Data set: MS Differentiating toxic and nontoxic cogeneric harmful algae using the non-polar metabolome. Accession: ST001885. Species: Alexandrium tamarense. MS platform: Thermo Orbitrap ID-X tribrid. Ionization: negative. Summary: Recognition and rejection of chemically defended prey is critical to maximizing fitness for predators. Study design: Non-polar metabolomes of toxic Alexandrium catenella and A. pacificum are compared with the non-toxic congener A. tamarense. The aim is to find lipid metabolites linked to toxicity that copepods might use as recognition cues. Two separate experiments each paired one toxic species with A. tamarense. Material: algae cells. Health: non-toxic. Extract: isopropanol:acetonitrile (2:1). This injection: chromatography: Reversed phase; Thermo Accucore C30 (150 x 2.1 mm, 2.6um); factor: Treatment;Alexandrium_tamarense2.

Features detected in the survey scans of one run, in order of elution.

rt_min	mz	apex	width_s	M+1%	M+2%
3.08	686.477	2.7e5	3	-	-
3.08	612.430	2.4e5	2	-	-
3.08	663.401	2.1e5	3	-	-
3.08	715.456	2.0e5	3	27	-
3.08	805.466	1.7e5	3	-	-
3.08	499.320	1.6e5	4	-	-
3.08	754.475	1.6e5	7	-	-
3.08	341.004	1.2e5	6	-	-
3.08	957.636	1.2e5	5	66	-
3.08	860.549	1.2e5	4	-	-
3.08	619.530	1.1e5	11	-	-
3.08	727.456	1.1e5	7	-	-
3.09	766.475	6.0e5	3	-	-
3.09	816.481	5.5e5	4	54	23
3.09	678.495	3.8e5	3	32	-
3.09	502.355	2.8e5	3	-	-
3.09	159.975	2.0e5	3	-	-
3.09	803.441	2.0e5	6	42	-
3.09	929.473	1.8e5	3	-	-
3.09	1687.093	1.8e5	3	108	-
3.09	705.472	1.5e5	5	-	-
3.09	672.497	1.3e5	4	-	-
3.09	792.473	1.2e5	4	-	-
3.09	772.455	1.1e5	4	-	-
3.10	760.454	6.1e5	3	57	-
3.10	1543.056	3.7e5	3	100	45
3.10	702.472	2.8e5	6	43	35
3.10	796.505	2.5e5	3	30	-
3.10	384.189	2.5e5	2	-	-
3.10	855.595	2.2e5	4	42	-
3.10	804.481	1.3e5	4	-	-
3.10	1612.009	1.3e5	3	100	-
3.10	605.397	1.3e5	7	42	-
3.10	1803.098	1.0e5	2	-	-
3.11	509.459	6.5e5	4	37	-
3.11	283.265	2.7e5	4	-	-
3.11	1593.024	1.6e5	3	-	-
3.11	648.484	1.2e5	5	-	-
3.11	786.471	1.1e5	3	-	-
3.12	788.486	5.2e5	3	-	-
